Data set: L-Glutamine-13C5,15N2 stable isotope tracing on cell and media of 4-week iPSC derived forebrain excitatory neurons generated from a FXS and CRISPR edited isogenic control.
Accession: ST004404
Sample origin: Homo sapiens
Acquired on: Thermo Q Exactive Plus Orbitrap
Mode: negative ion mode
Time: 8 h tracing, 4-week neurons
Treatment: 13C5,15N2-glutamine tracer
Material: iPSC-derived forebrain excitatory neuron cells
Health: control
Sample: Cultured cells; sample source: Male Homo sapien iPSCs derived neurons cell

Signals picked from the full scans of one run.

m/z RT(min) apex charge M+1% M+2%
526.113 7.95 6.9e4 - - -
367.130 7.96 3.5e5 - - -
673.222 7.96 1.1e5 - - -
667.214 7.96 7.5e4 - - -
169.097 7.98 3.9e5 - - -
312.133 7.98 3.4e5 - - -
78.532 7.98 3.3e5 - - -
187.072 7.98 3.2e5 - - -
217.036 7.98 2.9e5 - - -
283.023 7.98 2.8e5 - - -
141.018 7.98 2.7e5 - - -
153.016 7.98 2.1e5 - - -
180.087 7.98 2.0e5 - - -
299.099 7.98 1.8e5 - - -
123.008 7.98 1.8e5 - - -
328.046 7.98 1.6e5 - - -
367.136 7.98 1.4e5 - - -
272.125 7.98 1.2e5 - - -
268.129 7.98 1.1e5 - - -
336.096 7.98 1.0e5 - - -
352.082 7.98 7.4e4 - - -
314.150 7.98 3.6e5 - - -
314.167 7.98 1.9e5 - - -
314.090 7.98 1.9e5 - - -
228.089 7.98 1.5e5 - - -
383.078 7.98 9.2e4 - - -
230.104 7.98 7.9e4 - - -
295.077 7.98 7.8e4 - - -
546.151 7.98 6.4e4 - - -
173.089 8.00 3.7e5 - - -
175.024 8.00 2.9e5 - - -
312.119 8.00 2.7e5 - - -
210.078 8.00 2.4e5 - - -
314.182 8.00 2.3e5 - - -
215.009 8.00 2.2e5 - - -
176.072 8.00 2.1e5 - - -
150.056 8.00 1.9e5 - - -
312.111 8.00 1.7e5 - - -
399.095 8.00 1.7e5 - - -
97.044 8.00 1.7e5 - - -
365.090 8.00 1.5e5 - - -
135.055 8.00 1.4e5 - - -
105.018 8.00 1.4e5 - - -
367.332 8.00 1.3e5 - - -
536.145 8.00 1.2e5 - - -
637.245 8.00 3.9e5 - - -
365.052 8.00 2.3e5 - - -
504.181 8.00 1.8e5 - - -
572.167 8.00 1.4e5 - - -
550.177 8.00 1.3e5 - - -
636.248 8.00 1.2e5 - - -
656.242 8.00 6.5e4 - - -
159.029 8.02 4.1e5 - - -
177.040 8.02 2.9e5 - - -
444.087 8.02 1.8e5 - - -
152.045 8.02 1.7e5 - - -
411.199 8.02 1.6e5 - - -
313.949 8.02 1.3e5 - - -
114.035 8.02 1.3e5 - - -
139.050 8.02 1.3e5 - - -
427.072 8.02 1.2e5 - - -
234.076 8.02 1.2e5 - - -
292.141 8.02 1.2e5 - - -
580.152 8.02 7.6e4 - - -
280.050 8.03 1.5e5 - - -
628.258 8.03 1.1e5 - - -
148.071 8.05 4.1e5 - - -
127.050 8.05 4.0e5 - - -
99.044 8.05 2.5e5 - - -
488.186 8.05 1.2e5 - - -
505.163 8.05 1.0e5 - - -
349.117 8.05 7.6e4 - - -
313.165 8.05 6.1e4 - - -
457.182 8.05 4.1e5 - - -
410.114 8.05 2.6e5 - - -
446.085 8.05 1.3e5 - - -
690.225 8.05 1.3e5 - - -
149.068 8.07 4.6e5 - - -
331.140 8.07 3.8e5 - - -
226.083 8.07 1.7e5 - - -
165.018 8.07 1.6e5 - - -
192.066 8.07 1.3e5 - - -
326.122 8.07 1.3e5 - - -
495.164 8.07 9.7e4 - - -
366.880 8.07 8.8e4 - - -
294.098 8.07 8.6e4 - - -
221.012 8.07 8.5e4 - - -
228.205 8.07 8.1e4 - - -
271.069 8.07 6.3e4 - - -
500.180 8.07 6.1e4 - - -
278.982 8.07 6.0e4 - - -
456.185 8.08 9.5e4 - - -
552.225 8.08 7.0e4 - - -
74.023 8.09 4.2e5 - - -
554.159 8.09 3.7e5 - - -
325.125 8.09 3.5e5 - - -
105.063 8.09 3.5e5 - - -
374.092 8.09 3.3e5 - - -
392.103 8.09 2.4e5 - - -
150.072 8.09 2.3e5 - - -
103.034 8.09 2.0e5 - - -
150.022 8.09 2.0e5 - - -
363.161 8.09 2.0e5 - - -
149.062 8.09 1.9e5 - - -
103.047 8.09 1.9e5 - - -
599.248 8.09 1.3e5 - - -
325.053 8.09 8.5e4 - - -
271.228 8.09 7.2e4 - - -
417.211 8.09 6.7e4 - - -
504.164 8.10 1.3e5 - - -
571.150 8.10 8.0e4 - - -
330.142 8.10 7.8e4 - - -
424.127 8.10 6.0e4 - - -
326.131 8.12 2.3e5 - - -
664.251 8.12 2.2e5 - - -
518.171 8.12 1.8e5 - - -
475.192 8.12 1.4e5 - - -
439.140 8.12 8.3e4 - - -
253.217 8.12 8.3e4 - - -
282.252 8.12 7.9e4 - - -
354.094 8.12 5.9e4 - - -
564.279 8.12 2.9e5 1 21 -
581.221 8.12 1.0e5 - - -
514.153 8.12 9.2e4 - - -
341.125 8.12 8.4e4 - - -
589.207 8.12 7.8e4 - - -
363.062 8.12 7.6e4 - - -
177.077 8.14 4.6e5 - - -
152.053 8.14 4.5e5 - - -
116.034 8.14 4.1e5 - - -
133.045 8.14 4.0e5 - - -
160.051 8.14 3.3e5 - - -
173.082 8.14 3.0e5 - - -
90.008 8.14 3.0e5 - - -
228.089 8.14 2.3e5 - - -
123.019 8.14 2.2e5 - - -
542.168 8.14 2.2e5 1 17 -
134.071 8.14 2.1e5 - - -
160.061 8.14 1.8e5 - - -
200.057 8.14 1.6e5 - - -
176.082 8.14 1.5e5 - - -
241.084 8.14 1.5e5 - - -
108.038 8.14 1.5e5 - - -
230.068 8.14 1.4e5 - - -
165.077 8.14 1.2e5 - - -
97.045 8.14 1.1e5 - - -
330.121 8.14 1.0e5 - - -
297.244 8.14 1.0e5 - - -
252.100 8.14 9.2e4 - - -
269.116 8.14 8.8e4 - - -
411.140 8.14 8.7e4 - - -
654.264 8.14 6.7e4 - - -
246.099 8.14 6.5e4 - - -
312.111 8.14 6.1e4 - - -
258.100 8.14 5.9e4 - - -
322.112 8.15 2.4e5 - - -
339.126 8.15 2.1e5 - - -
202.073 8.16 4.0e5 - - -
453.141 8.16 3.9e5 - - -
343.109 8.16 3.3e5 - - -
119.024 8.16 2.4e5 - - -
116.024 8.16 2.4e5 - - -
214.073 8.16 2.2e5 - - -
152.092 8.16 2.1e5 - - -
174.067 8.16 2.0e5 - - -
148.058 8.16 2.0e5 - - -
655.265 8.16 1.8e5 - - -
152.046 8.16 1.8e5 - - -
151.062 8.16 1.2e5 - - -
320.124 8.16 1.2e5 - - -
226.073 8.16 1.1e5 - - -
541.171 8.16 9.5e4 - - -
140.034 8.16 9.2e4 - - -
603.204 8.16 8.6e4 - - -
223.073 8.16 8.0e4 - - -
141.066 8.16 7.9e4 - - -
441.138 8.16 7.8e4 - - -
501.196 8.16 7.1e4 - - -
321.122 8.16 6.5e4 - - -
266.151 8.16 6.4e4 - - -
272.032 8.16 6.4e4 - - -
479.202 8.16 6.2e4 - - -
325.141 8.16 6.2e4 - - -
343.099 8.16 6.0e4 - - -
243.100 8.17 1.3e5 - - -
230.104 8.17 1.2e5 - - -
240.089 8.17 1.0e5 - - -
189.077 8.19 4.2e5 - - -
216.089 8.19 3.0e5 - - -
384.054 8.19 2.1e5 1 11 -
326.138 8.19 1.9e5 - - -
196.062 8.19 1.5e5 - - -
126.055 8.19 1.4e5 - - -
229.084 8.19 1.3e5 - - -
218.067 8.19 1.3e5 - - -
239.105 8.19 1.3e5 - - -
635.271 8.19 1.2e5 - - -
147.042 8.19 1.2e5 - - -
677.259 8.19 1.2e5 - - -
191.019 8.19 1.0e5 - - -
199.073 8.19 9.5e4 - - -
410.148 8.19 7.9e4 - - -
427.154 8.19 7.1e4 - - -
274.074 8.19 8.3e4 - - -
84.044 8.21 2.6e5 - - -
186.051 8.21 2.2e5 - - -
144.065 8.21 1.7e5 - - -
361.114 8.21 1.0e5 - - -
243.018 8.21 1.0e5 - - -
213.186 8.21 9.2e4 - - -
138.019 8.21 8.4e4 - - -
166.043 8.21 8.0e4 - - -
380.088 8.21 7.3e4 - - -
516.145 8.21 5.9e4 - - -
267.085 8.22 2.6e5 - - -
376.102 8.22 1.8e5 1 12 -
152.134 8.24 2.1e5 - - -
158.081 8.24 1.8e5 - - -
616.214 8.24 1.8e5 1 12 -
180.066 8.24 1.1e5 - - -
131.083 8.24 1.0e5 - - -
117.055 8.24 9.7e4 - - -
395.164 8.24 6.5e4 - - -
671.242 8.24 7.8e4 - - -
457.125 8.24 7.6e4 - - -
361.008 8.26 3.5e5 - - -
608.205 8.26 2.7e5 1 28 -
381.085 8.26 2.4e5 - - -
529.159 8.26 1.7e5 1 29 -
533.184 8.26 1.2e5 1 20 -
342.113 8.26 9.5e4 - - -
493.188 8.26 9.0e4 - - -
555.167 8.26 9.0e4 - - -
528.164 8.26 6.5e4 - - -
326.038 8.28 4.2e5 1 12 -
293.099 8.28 2.5e5 - - -
360.011 8.28 1.0e5 - - -
128.071 8.28 9.3e4 - - -
227.992 8.28 6.4e4 - - -
443.140 8.28 6.0e4 - - -
146.071 8.31 4.5e5 - - -
149.046 8.31 4.5e5 - - -
173.046 8.31 4.1e5 - - -
160.051 8.31 3.7e5 - - -
133.039 8.31 3.7e5 - - -
188.056 8.31 3.6e5 - - -
210.078 8.31 3.5e5 - - -
93.008 8.31 3.3e5 - - -
116.024 8.31 3.3e5 - - -
114.018 8.31 3.2e5 - - -
184.062 8.31 3.2e5 - - -
146.035 8.31 3.2e5 - - -
134.071 8.31 3.1e5 - - -
119.024 8.31 3.0e5 - - -
164.046 8.31 2.9e5 - - -
158.046 8.31 2.7e5 - - -
135.055 8.31 2.6e5 - - -
225.089 8.31 2.6e5 - - -
150.030 8.31 2.5e5 - - -
200.094 8.31 2.5e5 - - -
123.019 8.31 2.3e5 - - -
212.094 8.31 2.2e5 - - -
120.019 8.31 2.1e5 - - -
203.093 8.31 2.1e5 - - -
228.089 8.31 2.1e5 - - -
162.078 8.31 2.1e5 - - -
89.013 8.31 2.0e5 - - -
135.067 8.31 1.8e5 - - -
158.071 8.31 1.7e5 - - -
156.056 8.31 1.6e5 - - -
243.100 8.31 1.6e5 - - -
140.045 8.31 1.5e5 - - -
230.104 8.31 1.5e5 - - -
255.100 8.31 1.3e5 - - -
232.084 8.31 1.2e5 - - -
241.084 8.31 1.2e5 - - -
252.100 8.31 1.1e5 - - -
180.077 8.31 1.1e5 - - -
213.078 8.31 1.1e5 - - -
141.066 8.31 1.1e5 - - -
229.084 8.31 1.0e5 - - -
242.105 8.31 1.0e5 - - -
223.073 8.31 9.9e4 - - -
294.096 8.31 9.8e4 1 31 -
125.071 8.31 9.8e4 - - -
251.105 8.31 9.3e4 - - -
244.084 8.31 9.0e4 - - -
246.100 8.31 8.9e4 - - -
257.116 8.31 8.8e4 - - -
267.100 8.31 8.6e4 - - -
240.089 8.31 8.5e4 - - -
220.084 8.31 8.5e4 - - -
230.068 8.31 8.2e4 - - -
264.101 8.31 8.2e4 - - -
192.052 8.31 8.0e4 - - -
231.088 8.31 8.0e4 - - -
269.116 8.31 7.7e4 - - -
254.105 8.31 7.6e4 - - -
282.112 8.31 7.5e4 - - -
234.063 8.31 7.4e4 - - -
253.121 8.31 7.2e4 - - -
253.084 8.31 7.1e4 - - -
369.121 8.31 6.6e4 - - -
181.071 8.31 6.6e4 - - -
242.069 8.31 6.3e4 - - -
222.078 8.31 6.3e4 - - -
239.069 8.31 6.2e4 - - -
150.055 8.31 6.2e4 - - -
285.111 8.31 6.1e4 - - -
259.095 8.31 6.1e4 - - -
278.116 8.31 6.0e4 - - -
306.108 8.31 1.1e5 - - -
103.002 8.33 3.2e5 - - -
349.117 8.33 2.2e5 - - -
327.124 8.33 7.2e4 - - -
165.074 8.33 6.7e4 - - -
307.106 8.35 6.8e4 - - -
154.055 8.35 6.6e4 - - -
190.028 8.35 6.6e4 - - -
82.945 8.35 6.1e4 - - -
496.179 8.36 3.1e5 1 20 -
234.076 8.38 8.9e4 - - -
371.099 8.38 8.6e4 - - -
237.050 8.38 7.9e4 - - -
163.039 8.38 5.8e4 - - -
242.052 8.40 6.6e4 - - -
286.061 8.43 2.0e5 1 18 -
74.992 8.43 1.1e5 - - -
108.019 8.45 4.6e5 - - -
93.008 8.45 3.5e5 - - -
120.019 8.45 1.8e5 - - -
94.003 8.45 1.7e5 - - -
117.020 8.45 1.5e5 - - -
89.013 8.45 1.3e5 - - -
156.056 8.45 1.3e5 - - -
76.003 8.45 1.2e5 - - -
146.054 8.45 1.1e5 - - -
158.035 8.45 1.1e5 - - -
169.051 8.45 1.1e5 - - -
226.073 8.45 1.0e5 - - -
211.073 8.45 8.4e4 - - -
135.019 8.45 8.4e4 - - -
188.093 8.45 8.3e4 - - -
79.029 8.45 8.1e4 - - -
220.084 8.45 8.0e4 - - -
122.071 8.45 7.9e4 - - -
148.062 8.45 7.3e4 - - -
244.084 8.45 7.1e4 - - -
266.116 8.45 6.5e4 - - -
253.084 8.45 6.4e4 - - -
153.030 8.45 6.2e4 - - -
151.039 8.45 6.1e4 - - -
96.984 8.45 5.8e4 - - -
108.032 8.45 5.8e4 - - -
302.038 8.47 2.3e5 1 11 -
122.975 8.47 9.2e4 - - -
331.114 8.50 1.1e5 1 8 -
301.079 8.50 9.0e4 - - -
152.001 8.50 6.2e4 - - -
212.075 8.52 1.5e5 - - -
247.130 8.52 9.6e4 - - -
198.038 8.52 7.0e4 - - -
72.008 8.55 2.7e5 - - -
285.987 8.55 1.3e5 - - -
328.105 8.55 8.4e4 - - -
186.038 8.55 7.3e4 - - -
153.066 8.55 7.3e4 - - -
154.068 8.55 6.8e4 - - -
247.034 8.55 6.1e4 - - -
165.018 8.55 6.0e4 - - -
336.090 8.55 5.7e4 - - -
297.022 8.57 1.9e5 - - -
292.085 8.57 1.8e5 1 6 -
253.042 8.57 1.8e5 - - -
104.038 8.57 1.5e5 - - -
106.068 8.57 1.3e5 - - -
144.014 8.57 1.3e5 - - -
152.059 8.57 1.1e5 - - -
217.063 8.57 1.1e5 - - -
243.071 8.57 8.7e4 - - -
185.111 8.57 8.6e4 - - -
358.085 8.57 8.2e4 - - -
150.058 8.57 5.8e4 - - -
104.000 8.57 5.8e4 - - -
267.012 8.59 2.4e5 1 12 22
144.027 8.59 2.1e5 - - -
108.041 8.59 1.8e5 - - -
166.009 8.59 9.2e4 - - -
253.029 8.59 9.2e4 - - -
232.057 8.59 8.4e4 - - -
355.978 8.59 8.0e4 - - -
275.024 8.59 6.3e4 - - -
187.108 8.59 6.3e4 - - -
189.012 8.59 6.3e4 - - -
214.048 8.62 3.5e5 - - -
130.050 8.62 2.9e5 - - -
175.037 8.62 8.9e4 - - -
369.044 8.62 8.3e4 - - -
282.084 8.62 7.6e4 - - -
140.034 8.62 6.1e4 - - -
